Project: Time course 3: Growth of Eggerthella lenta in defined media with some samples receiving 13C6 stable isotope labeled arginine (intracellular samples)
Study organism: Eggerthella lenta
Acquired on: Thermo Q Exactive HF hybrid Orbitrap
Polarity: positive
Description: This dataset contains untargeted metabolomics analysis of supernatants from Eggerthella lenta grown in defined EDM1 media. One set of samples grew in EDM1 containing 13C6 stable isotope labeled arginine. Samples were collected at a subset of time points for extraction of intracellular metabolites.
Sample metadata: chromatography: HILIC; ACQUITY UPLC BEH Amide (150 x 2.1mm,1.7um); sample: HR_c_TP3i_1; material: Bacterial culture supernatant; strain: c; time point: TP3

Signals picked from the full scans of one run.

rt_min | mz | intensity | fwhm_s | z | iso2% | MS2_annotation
1.04 | 145.1701 | 1.2e7 | 1 | 1 | - |
1.04 | 114.0915 | 5.0e6 | 1 | - | - |
1.04 | 100.1122 | 4.9e6 | 1 | - | - |
1.04 | 186.1966 | 3.3e6 | 1 | - | - |
1.04 | 117.1388 | 2.1e6 | 2 | - | - |
1.04 | 199.9755 | 1.5e6 | 3 | - | - |
1.04 | 88.0758 | 1.4e6 | 1 | - | - |
1.04 | 144.1385 | 1.4e6 | 1 | - | - |
1.04 | 158.9490 | 1.0e6 | 1 | - | - |
1.05 | 287.8891 | 2.7e7 | 5 | 1 | 9 |
1.05 | 113.9638 | 9.0e6 | 6 | 1 | 4 |
1.05 | 526.4321 | 7.3e6 | 2 | 1 | - |
1.05 | 139.9635 | 6.5e6 | 5 | 1 | 9 |
1.05 | 105.9539 | 6.1e6 | 4 | - | - |
1.05 | 336.3265 | 4.9e6 | 2 | 1 | - |
1.05 | 246.8625 | 4.9e6 | 3 | - | - |
1.05 | 121.9663 | 4.5e6 | 4 | - | - |
1.05 | 145.9857 | 3.6e6 | 4 | 1 | 40 |
1.05 | 142.9621 | 3.2e6 | 5 | 1 | 6 |
1.05 | 285.8938 | 3.1e6 | 5 | - | - |
1.05 | 399.3950 | 2.8e6 | 2 | 1 | - |
1.05 | 140.9619 | 2.7e6 | 5 | 1 | 81 |
1.05 | 123.9645 | 2.1e6 | 4 | - | - |
1.05 | 468.3901 | 2.0e6 | 2 | - | - |
1.05 | 540.4477 | 2.0e6 | 2 | - | - |
1.05 | 318.7925 | 1.7e6 | 3 | - | - |
1.05 | 482.4057 | 1.7e6 | 2 | - | - |
1.05 | 392.7928 | 1.6e6 | 3 | - | - |
1.05 | 264.8732 | 1.5e6 | 3 | - | - |
1.05 | 95.9735 | 1.4e6 | 5 | - | - |
1.05 | 286.8919 | 1.4e6 | 5 | - | - |
1.05 | 98.9614 | 1.2e6 | 4 | - | - |
1.05 | 538.7236 | 1.2e6 | 3 | - | - |
1.05 | 100.9321 | 9.8e5 | 5 | - | - |
1.05 | 364.7978 | 9.7e5 | 3 | - | - |
1.05 | 464.7230 | 7.4e5 | 3 | - | - |
1.05 | 616.4638 | 7.4e5 | 2 | - | - |
1.05 | 114.9564 | 7.1e5 | 3 | - | - |
1.05 | 302.1965 | 6.9e5 | 2 | - | - |
1.06 | 460.2700 | 8.5e7 | 3 | 1 | 5 |
1.06 | 432.2386 | 4.8e7 | 3 | 1 | 5 |
1.06 | 415.2120 | 2.2e7 | 2 | 1 | 4 |
1.06 | 159.9694 | 1.0e7 | 16 | - | - |
1.06 | 184.9857 | 7.6e6 | 4 | - | - |
1.06 | 570.4584 | 7.3e6 | 2 | 1 | - |
1.06 | 512.4164 | 3.7e6 | 3 | - | - |
1.06 | 143.9593 | 3.6e6 | 5 | - | - |
1.06 | 119.0857 | 2.7e6 | 3 | - | - |
1.06 | 186.9812 | 2.6e6 | 59 | - | - |
1.06 | 150.0915 | 2.3e6 | 2 | - | - |
1.06 | 72.9372 | 2.0e6 | 5 | - | - |
1.06 | 433.8196 | 1.9e6 | 4 | - | - |
1.06 | 131.9620 | 1.8e6 | 3 | - | - |
1.06 | 163.1331 | 1.8e6 | 9 | - | - |
1.06 | 140.9960 | 1.6e6 | 5 | - | - |
1.06 | 256.2273 | 1.5e6 | 3 | - | - |
1.06 | 359.8190 | 1.4e6 | 4 | - | - |
1.06 | 145.9546 | 1.4e6 | 5 | - | - |
1.06 | 278.1965 | 1.3e6 | 2 | - | - |
1.06 | 370.3320 | 1.2e6 | 3 | 1 | - |
1.06 | 500.3802 | 9.9e5 | 2 | - | - |
1.06 | 281.1386 | 9.6e5 | 2 | - | - |
1.06 | 115.0656 | 9.3e5 | 2 | - | - |
1.06 | 254.2117 | 9.2e5 | 2 | - | - |
1.06 | 301.2851 | 8.6e5 | 2 | - | - |
1.06 | 355.0414 | 8.2e5 | 12 | - | - |
1.06 | 291.8847 | 7.7e5 | 4 | - | - |
1.06 | 91.0543 | 7.5e5 | 4 | - | - |
1.06 | 142.9913 | 7.5e5 | 5 | - | - |
1.06 | 116.9720 | 7.0e5 | 5 | - | - |
1.06 | 141.9522 | 6.8e5 | 6 | - | - |
1.06 | 97.0649 | 6.8e5 | 5 | - | - |
1.07 | 228.1961 | 7.0e7 | 3 | 1 | 1 | C13H26NO2+
1.07 | 273.2540 | 1.5e7 | 3 | 1 | - |
1.07 | 199.1332 | 5.6e6 | 3 | - | - |
1.07 | 123.0806 | 4.6e6 | 3 | - | - |
1.07 | 556.4427 | 2.9e6 | 3 | - | - |
1.07 | 240.1961 | 2.3e6 | 2 | - | - |
1.07 | 121.1013 | 1.8e6 | 3 | - | - |
1.07 | 211.1696 | 1.7e6 | 3 | - | - |
1.07 | 193.1590 | 1.6e6 | 3 | - | - |
1.07 | 181.1226 | 1.2e6 | 3 | - | - |
1.07 | 101.0598 | 1.0e6 | 3 | - | - |
1.07 | 175.1485 | 8.6e5 | 4 | - | - |
1.07 | 242.2118 | 7.9e5 | 3 | - | - |
1.08 | 279.0937 | 2.0e7 | 3 | 1 | - |
1.08 | 404.2072 | 3.8e6 | 2 | - | - |
1.08 | 614.4845 | 3.7e6 | 3 | 1 | - |
1.08 | 387.1806 | 1.9e6 | 2 | - | - |
1.08 | 95.0856 | 1.1e6 | 4 | - | - |
1.08 | 442.3378 | 1.0e6 | 3 | - | - |
1.09 | 214.1801 | 2.0e7 | 2 | 1 | - |
1.09 | 259.2384 | 4.1e6 | 2 | - | - |
1.09 | 658.5109 | 3.8e6 | 2 | 1 | - |
1.09 | 600.4688 | 2.2e6 | 3 | - | - |
1.09 | 384.2960 | 2.2e6 | 2 | - | - |
1.09 | 644.4952 | 2.0e6 | 2 | - | - |
1.09 | 171.1494 | 8.8e5 | 345 | - | - |
1.09 | 197.1538 | 8.1e5 | 2 | - | - |
1.10 | 219.1874 | 5.2e7 | 2 | 1 | - |
1.10 | 200.1647 | 4.6e6 | 2 | 1 | - |
1.10 | 309.2275 | 3.4e6 | 2 | - | - |
1.10 | 702.5372 | 2.0e6 | 2 | - | - |
1.10 | 326.2541 | 1.8e6 | 2 | - | - |
1.10 | 688.5213 | 1.3e6 | 2 | - | - |
1.10 | 700.4851 | 1.3e6 | 2 | 2 | - |
1.10 | 746.5633 | 1.0e6 | 2 | - | - |
1.10 | 678.4736 | 9.0e5 | 2 | 2 | - |
1.10 | 736.5142 | 8.0e5 | 2 | 2 | - |
1.11 | 298.3472 | 1.5e7 | 2 | 1 | - | C20H44N+
1.11 | 251.1857 | 1.1e7 | 2 | 1 | - |
1.11 | 304.3002 | 8.7e6 | 2 | 1 | - |
1.11 | 270.3159 | 8.2e6 | 2 | 1 | - |
1.11 | 332.3316 | 7.8e6 | 2 | 1 | - |
1.11 | 256.3002 | 7.2e6 | 2 | 1 | - |
1.11 | 326.3785 | 5.5e6 | 2 | 1 | - |
1.11 | 341.2803 | 4.9e6 | 1 | 1 | - | CUDA (internal standard), C19H36N2O3 [M+H]+
1.11 | 437.3744 | 2.3e6 | 2 | 1 | - |
1.11 | 109.1013 | 1.8e6 | 3 | - | - |
1.11 | 360.3628 | 1.6e6 | 1 | - | - |
1.11 | 284.3316 | 1.5e6 | 2 | - | - |
1.11 | 722.4988 | 1.4e6 | 2 | 2 | - |
1.11 | 372.3478 | 1.3e6 | 3 | 1 | - |
1.11 | 780.5399 | 1.3e6 | 1 | - | - |
1.11 | 758.5267 | 1.2e6 | 2 | - | - |
1.11 | 441.3301 | 1.2e6 | 1 | 2 | - |
1.11 | 789.0396 | 1.2e6 | 1 | 2 | - |
1.11 | 810.5513 | 1.1e6 | 2 | 2 | - |
1.11 | 426.3248 | 1.0e6 | 1 | 2 | - |
1.11 | 470.3511 | 1.0e6 | 1 | 2 | - |
1.11 | 186.1492 | 9.6e5 | 6 | - | - |
1.11 | 802.5536 | 9.5e5 | 1 | 2 | - |
1.11 | 448.8397 | 7.5e5 | 1 | - | - |
1.11 | 423.3588 | 7.2e5 | 2 | - | - |
1.11 | 824.5668 | 6.8e5 | 2 | 2 | - |
1.11 | 244.1911 | 1.4e7 | 2 | 1 | - | C13H26NO3+
1.11 | 172.1334 | 7.6e6 | 2 | 1 | - |
1.11 | 235.1907 | 5.5e6 | 2 | 1 | - |
1.11 | 194.1179 | 4.7e6 | 2 | 1 | - |
1.11 | 193.1437 | 3.6e6 | 2 | - | - |
1.11 | 216.1960 | 2.7e6 | 2 | - | - |
1.11 | 102.0915 | 1.5e6 | 2 | - | - |
1.11 | 289.2489 | 1.0e6 | 2 | - | - |
1.11 | 155.1069 | 9.8e5 | 3 | - | - |
1.11 | 135.1018 | 9.3e5 | 2 | - | - |
1.11 | 217.1913 | 9.1e5 | 2 | - | - |
1.11 | 403.1352 | 8.2e5 | 2 | - | - |
1.11 | 272.2223 | 7.8e5 | 3 | - | - |
1.11 | 210.1707 | 7.6e5 | 1 | - | - |
1.11 | 230.2479 | 7.2e5 | 2 | - | - |
1.11 | 73.0649 | 7.2e5 | 3 | - | - |
1.12 | 226.1805 | 7.0e6 | 2 | 1 | - |
1.12 | 98.5122 | 6.4e6 | 2 | - | - |
1.12 | 110.0202 | 2.3e6 | 2 | - | - |
1.12 | 89.5069 | 1.2e6 | 2 | - | - |
1.12 | 402.3584 | 1.1e6 | 2 | 1 | - |
1.12 | 316.3213 | 9.3e5 | 2 | - | - |
1.13 | 214.0898 | 3.5e8 | 14 | 1 | 5 |
1.13 | 231.1165 | 2.2e7 | 11 | 1 | 4 |
1.13 | 158.0273 | 1.6e7 | 9 | - | - |
1.13 | 118.0653 | 9.5e6 | 28 | - | - |
1.13 | 212.0746 | 2.4e6 | 7 | 1 | 37 |
1.13 | 230.1756 | 2.0e6 | 2 | - | - |
1.13 | 77.0390 | 1.7e6 | 10 | - | - |
1.13 | 212.1650 | 1.7e6 | 2 | - | - |
1.13 | 166.0866 | 1.3e6 | 6 | - | - | C9H12NO2+
1.13 | 116.0708 | 9.5e5 | 68 | - | - |
1.13 | 221.1748 | 8.8e5 | 2 | - | - |
1.13 | 302.2695 | 8.3e5 | 2 | - | - |
1.13 | 210.0589 | 7.9e5 | 6 | - | - |
1.13 | 124.0871 | 7.4e5 | 5 | - | - |
1.13 | 181.0263 | 7.0e5 | 2 | - | - |
1.16 | 119.0687 | 7.5e5 | 28 | - | - |
1.16 | 88.0758 | 2.4e7 | 6 | 1 | - |
1.17 | 100.0758 | 4.4e6 | 10 | 1 | - |
1.17 | 250.9732 | 8.2e5 | 3 | - | - |
1.17 | 396.9033 | 7.5e5 | 5 | 1 | - |
1.19 | 170.1178 | 9.7e5 | 3 | - | - |
1.20 | 141.9588 | 6.3e7 | 6 | - | - |
1.20 | 182.9854 | 5.6e7 | 35 | 1 | - |
1.20 | 144.9824 | 3.7e7 | 8 | - | - |
1.20 | 97.9689 | 1.4e7 | 9 | - | - |
1.20 | 328.9159 | 7.3e6 | 9 | 1 | - |
1.20 | 138.9956 | 6.0e6 | 11 | 1 | - |
1.20 | 180.9901 | 3.6e6 | 29 | - | - |
1.20 | 139.9881 | 2.5e6 | 28 | - | - |
1.20 | 108.0809 | 1.9e6 | 2 | 1 | - | C7H10N+
1.20 | 199.9756 | 1.2e6 | 8 | - | - |
1.20 | 326.9206 | 8.9e5 | 9 | - | - |
1.21 | 181.9886 | 1.3e6 | 56 | - | - |
1.21 | 200.9962 | 6.8e5 | 9 | - | - |
1.22 | 212.1650 | 1.1e6 | 6 | 1 | - |
1.23 | 141.9588 | 6.1e7 | 10 | - | - |
1.23 | 98.5122 | 4.3e6 | 3 | - | - |
1.23 | 110.0202 | 1.9e6 | 4 | - | - |
1.23 | 154.1228 | 1.4e6 | 2 | 1 | - |
1.23 | 359.8192 | 1.3e6 | 6 | - | - |
1.23 | 318.7926 | 1.0e6 | 6 | 1 | - |
1.23 | 286.8920 | 9.9e5 | 8 | - | - |
1.25 | 255.0430 | 1.2e6 | 3 | 1 | - |
1.25 | 214.0165 | 7.1e5 | 3 | - | - |
1.26 | 259.0168 | 3.7e6 | 2 | - | - |
1.26 | 217.9902 | 2.7e6 | 2 | - | - |
1.26 | 226.0166 | 2.0e6 | 2 | - | - |
1.26 | 363.9205 | 1.6e6 | 2 | - | - |
1.26 | 227.1756 | 1.2e6 | 3 | - | - |
1.28 | 100.0758 | 3.3e6 | 11 | - | - |
1.28 | 114.0866 | 6.9e5 | 9 | - | - |
1.34 | 244.1911 | 2.3e7 | 3 | 1 | - | C13H26NO3+
1.34 | 289.2489 | 1.3e6 | 3 | 1 | - |
1.35 | 226.1804 | 1.3e7 | 2 | 1 | - |
1.35 | 250.9729 | 1.7e6 | 4 | 1 | 9 |
1.35 | 210.1969 | 1.6e6 | 48 | - | - | C12H24N3+
1.35 | 396.9032 | 7.4e5 | 6 | 1 | 12 |
1.36 | 115.0948 | 6.9e6 | 10 | 1 | - |
1.36 | 114.0915 | 1.1e8 | 10 | 1 | - | C6H12NO+
1.37 | 230.1755 | 3.9e6 | 3 | 1 | - | C12H24NO3+
1.38 | 212.1650 | 3.6e6 | 3 | 1 | - |
1.38 | 182.1179 | 1.7e6 | 5 | 1 | - |
1.38 | 223.1444 | 1.3e6 | 5 | 1 | - |
1.39 | 141.9588 | 4.4e7 | 2 | - | - |
1.39 | 103.9557 | 2.6e6 | 9 | - | - |
1.43 | 198.1493 | 1.9e6 | 2 | 1 | - |
1.43 | 216.1598 | 1.6e6 | 3 | 1 | - |
1.44 | 97.9689 | 9.9e6 | 10 | - | - |
1.45 | 96.0445 | 1.0e6 | 8 | - | - |
1.54 | 118.0864 | 1.4e6 | 7 | - | - |
1.55 | 141.9588 | 4.0e7 | 5 | - | - |
1.55 | 118.0653 | 5.2e6 | 6 | - | - |
1.55 | 113.9639 | 4.1e6 | 6 | - | - |
1.55 | 100.0758 | 3.0e6 | 4 | - | - |
1.55 | 223.9885 | 1.1e6 | 109 | - | - |
1.60 | 141.9588 | 3.9e7 | 5 | - | - |
1.60 | 132.1021 | 3.2e6 | 258 | - | - | C6H14NO2+
1.60 | 98.5121 | 1.4e6 | 8 | - | - |
1.60 | 187.1443 | 1.4e6 | 6 | 1 | - |
1.60 | 170.1178 | 5.4e6 | 3 | 1 | - | C9H16NO2+
1.60 | 188.1284 | 2.4e6 | 3 | 1 | - | C9H18NO3+
1.60 | 79.0213 | 1.1e6 | 5 | - | - |
1.64 | 195.1231 | 4.8e6 | 8 | 1 | 1 |
1.65 | 72.0809 | 1.0e6 | 25 | - | - |
1.68 | 141.9588 | 3.9e7 | 12 | - | - |
1.68 | 97.9689 | 8.4e6 | 30 | - | - |
1.68 | 158.0272 | 7.4e6 | 7 | - | - |
1.68 | 103.9557 | 2.2e6 | 10 | - | - |
1.68 | 77.0390 | 7.5e5 | 65 | - | - |
1.68 | 168.1233 | 6.8e5 | 6 | 1 | - |
1.71 | 100.0758 | 2.7e6 | 7 | - | - |
1.71 | 304.3002 | 9.9e5 | 2 | 1 | - |
1.72 | 239.1493 | 1.6e6 | 5 | 1 | - |
1.72 | 256.1758 | 8.2e5 | 5 | 1 | - |
1.77 | 139.0504 | 1.5e7 | 4 | 1 | - | C6H7N2O2+
1.77 | 121.0398 | 1.1e7 | 4 | 1 | - | C6H5N2O+
1.77 | 256.3002 | 1.8e6 | 2 | 1 | - |
1.78 | 158.0272 | 6.2e6 | 2 | - | - |
1.78 | 300.2021 | 1.0e6 | 10 | - | - |
1.81 | 72.9372 | 8.1e5 | 4 | - | - |
1.82 | 344.2282 | 6.8e5 | 6 | 1 | - |
1.87 | 100.0758 | 2.7e6 | 2 | - | - |
1.90 | 141.9588 | 3.4e7 | 5 | - | - |
1.90 | 158.0272 | 6.7e6 | 8 | - | - |
1.90 | 122.0986 | 9.9e5 | 3 | - | - |
1.90 | 72.9372 | 7.4e5 | 10 | - | - |
1.91 | 146.9805 | 7.5e6 | 5 | - | - |
1.91 | 118.0864 | 1.4e6 | 26 | - | - |
1.94 | 123.1001 | 2.3e6 | 4 | - | - |
1.94 | 246.1525 | 1.9e6 | 10 | 1 | - |
1.97 | 158.0272 | 6.5e6 | 10 | - | - |
2.01 | 98.5121 | 1.1e6 | 2 | - | - |
2.05 | 130.1592 | 1.1e6 | 33 | - | - |
2.07 | 113.9638 | 3.2e6 | 4 | - | - |
2.08 | 199.9755 | 4.9e6 | 6 | 1 | 11 |
2.08 | 100.0758 | 2.8e6 | 15 | - | - |
2.08 | 158.9489 | 1.5e6 | 6 | - | - |
2.09 | 144.9823 | 1.6e7 | 13 | - | - |
2.09 | 198.1855 | 1.3e7 | 345 | 1 | - |
2.09 | 146.9805 | 7.5e6 | 8 | - | - |
2.09 | 197.1732 | 4.3e6 | 348 | 1 | - |
2.09 | 299.9130 | 1.0e6 | 7 | 1 | 12 |
2.09 | 304.2849 | 8.8e5 | 19 | 1 | - |
2.12 | 144.9823 | 1.6e7 | 17 | - | - |
2.12 | 146.9805 | 6.8e6 | 17 | - | - |
2.12 | 98.5121 | 1.2e6 | 6 | - | - |
2.12 | 72.0809 | 9.5e5 | 33 | - | - |
2.17 | 141.9588 | 2.9e7 | 7 | - | - |
2.17 | 158.0272 | 6.2e6 | 6 | - | - |
2.17 | 118.0864 | 1.3e6 | 10 | - | - |
2.20 | 100.0758 | 2.7e6 | 5 | - | - |
2.23 | 97.9689 | 6.3e6 | 27 | - | - |
2.23 | 158.0272 | 6.2e6 | 2 | - | - |
2.23 | 113.9638 | 3.4e6 | 23 | - | - |
2.25 | 100.0758 | 2.7e6 | 2 | - | - |
2.35 | 288.2900 | 2.1e6 | 11 | 1 | - |
2.36 | 103.9557 | 1.3e6 | 17 | - | - |
2.41 | 402.3582 | 9.0e5 | 3 | 1 | - | C23H48NO4+
2.46 | 141.9588 | 2.7e7 | 6 | - | - |
2.46 | 146.9805 | 5.7e6 | 10 | - | - |
2.46 | 304.2849 | 1.3e6 | 6 | 1 | - | C17H38NO3+
2.47 | 144.9823 | 1.3e7 | 9 | - | - |
2.47 | 130.1592 | 9.7e6 | 4 | 1 | - |
2.47 | 272.2950 | 9.8e5 | 4 | 1 | - |
2.51 | 141.9587 | 2.4e7 | 4 | - | - |
2.51 | 158.0272 | 6.3e6 | 17 | - | - |
2.51 | 118.0652 | 3.9e6 | 4 | - | - |
2.51 | 316.3213 | 6.7e5 | 3 | 1 | - |
2.59 | 146.9805 | 5.4e6 | 29 | - | - |
2.59 | 272.2951 | 9.1e5 | 5 | 1 | - |
2.61 | 103.9557 | 1.2e6 | 19 | - | - |
2.64 | 288.2901 | 4.0e6 | 5 | 1 | 2 |
2.66 | 97.9689 | 5.9e6 | 33 | - | - |
2.66 | 61.0399 | 1.8e6 | 3 | - | - |
2.67 | 118.0653 | 4.1e6 | 18 | - | - |
2.69 | 158.0272 | 5.7e6 | 4 | - | - |
2.69 | 100.0758 | 2.8e6 | 24 | - | - |
2.69 | 61.0399 | 2.5e6 | 3 | - | - |
2.69 | 160.9646 | 1.0e6 | 5 | - | - |
2.69 | 201.9913 | 9.1e5 | 6 | - | - |
2.73 | 244.2638 | 3.6e6 | 5 | 1 | - |
2.76 | 141.9587 | 2.4e7 | 6 | - | - |
2.76 | 158.0272 | 5.7e6 | 3 | - | - |
2.86 | 118.0653 | 3.5e6 | 4 | - | - |
2.87 | 141.9588 | 2.5e7 | 11 | - | - |
2.87 | 158.0272 | 6.1e6 | 11 | - | - |
2.92 | 329.3166 | 1.3e6 | 5 | 1 | - |
2.92 | 103.9557 | 1.2e6 | 4 | 1 | - |
2.95 | 113.9638 | 3.1e6 | 30 | - | - |
3.03 | 271.2748 | 8.0e5 | 6 | 1 | - |
3.09 | 103.9557 | 9.1e5 | 3 | - | - |
3.10 | 141.9588 | 2.3e7 | 5 | - | - |
3.10 | 144.9823 | 9.5e6 | 4 | - | - |
3.10 | 118.0653 | 4.1e6 | 19 | - | - |
3.10 | 113.9639 | 2.7e6 | 18 | - | - |
3.11 | 100.0758 | 2.7e6 | 15 | - | - |
3.17 | 301.2855 | 3.0e6 | 5 | 1 | 2 |
3.18 | 141.9588 | 2.4e7 | 7 | - | - |
3.18 | 144.9824 | 9.5e6 | 10 | - | - |
3.18 | 97.9689 | 4.9e6 | 7 | - | - |
3.18 | 146.9806 | 4.5e6 | 18 | - | - |
3.18 | 103.9557 | 9.7e5 | 41 | - | - |
3.18 | 72.0809 | 8.4e5 | 44 | - | - |
3.22 | 138.0916 | 9.7e6 | 15 | 1 | - | C8H12NO+
3.26 | 141.9588 | 2.3e7 | 4 | - | - |
3.26 | 97.9689 | 4.8e6 | 4 | - | - |
3.29 | 158.0272 | 6.1e6 | 26 | - | - |
3.29 | 100.0758 | 2.8e6 | 14 | - | - |
3.35 | 102.1279 | 1.4e6 | 4 | - | - | C6H16N+
3.35 | 141.9588 | 2.2e7 | 7 | - | - |
3.36 | 144.9823 | 8.7e6 | 4 | - | - |
3.36 | 97.9689 | 4.6e6 | 4 | - | - |
3.39 | 102.1279 | 1.7e6 | 3 | 1 | - |
3.42 | 102.1279 | 1.6e6 | 5 | - | - | C6H16N+
3.43 | 141.9588 | 2.1e7 | 3 | - | - |
3.44 | 139.0505 | 2.5e6 | 7 | 1 | - | C6H7N2O2+
3.48 | 141.9588 | 2.2e7 | 2 | - | - |
3.48 | 144.9824 | 8.2e6 | 15 | - | - |
3.48 | 97.9689 | 4.7e6 | 23 | - | - |
3.48 | 146.9805 | 3.7e6 | 15 | - | - |
3.48 | 113.9639 | 2.6e6 | 31 | - | - |
3.48 | 118.0864 | 1.2e6 | 8 | - | - |
3.48 | 72.0809 | 7.5e5 | 5 | - | - |
3.51 | 98.5124 | 7.0e5 | 4 | - | - |
3.54 | 141.9588 | 2.1e7 | 3 | - | - |
3.62 | 88.1122 | 9.2e5 | 7 | 1 | - |
3.64 | 141.9588 | 2.1e7 | 6 | - | - |
3.67 | 158.0272 | 6.2e6 | 18 | - | - |
3.68 | 141.9588 | 2.1e7 | 8 | - | - |
3.68 | 144.9823 | 7.8e6 | 8 | - | - |
3.68 | 118.0864 | 1.2e6 | 10 | - | - |
3.68 | 72.0809 | 8.1e5 | 40 | - | - |
3.79 | 118.1227 | 7.5e6 | 8 | 1 | - | C6H16NO+
3.79 | 100.0758 | 2.8e6 | 28 | - | - |
3.84 | 97.9689 | 4.6e6 | 9 | - | - |
3.84 | 146.9805 | 3.3e6 | 25 | - | - |
3.90 | 141.9588 | 2.2e7 | 3 | - | - |
3.90 | 113.9638 | 2.3e6 | 2 | - | - |
3.97 | 141.9588 | 2.0e7 | 8 | - | - |
3.97 | 144.9823 | 6.9e6 | 10 | - | - |
3.97 | 158.0272 | 6.3e6 | 17 | - | - |
3.97 | 103.9557 | 8.4e5 | 25 | - | - |
3.98 | 158.1178 | 2.2e6 | 235 | - | - | C8H16NO2+
4.15 | 141.9588 | 2.2e7 | 4 | - | - |
4.15 | 158.0272 | 5.9e6 | 8 | - | - |
4.15 | 97.9689 | 4.7e6 | 13 | - | - |
4.15 | 100.0758 | 2.8e6 | 63 | - | - |
4.21 | 218.9039 | 7.4e5 | 8 | - | - |
4.22 | 331.2054 | 3.2e6 | 22 | - | - | C16H31N2O3S+
4.22 | 216.9060 | 7.6e5 | 9 | - | - |
4.28 | 158.0272 | 5.9e6 | 9 | - | - |
4.30 | 69.0449 | 1.0e6 | 7 | - | - |
4.32 | 158.0272 | 5.8e6 | 2 | - | - |
4.33 | 144.9823 | 6.0e6 | 17 | - | - |
4.33 | 118.0653 | 4.2e6 | 35 | - | - |
4.33 | 113.9639 | 3.1e6 | 12 | - | - |
4.33 | 98.5122 | 8.9e5 | 65 | - | - |
4.38 | 141.9588 | 2.9e7 | 14 | - | - |
4.38 | 97.9689 | 6.4e6 | 11 | - | - |
4.38 | 158.0272 | 6.3e6 | 4 | - | - |
4.38 | 113.9638 | 3.3e6 | 3 | - | - |
4.46 | 141.9587 | 3.0e7 | 6 | - | - |
4.46 | 144.9823 | 6.1e6 | 7 | - | - |
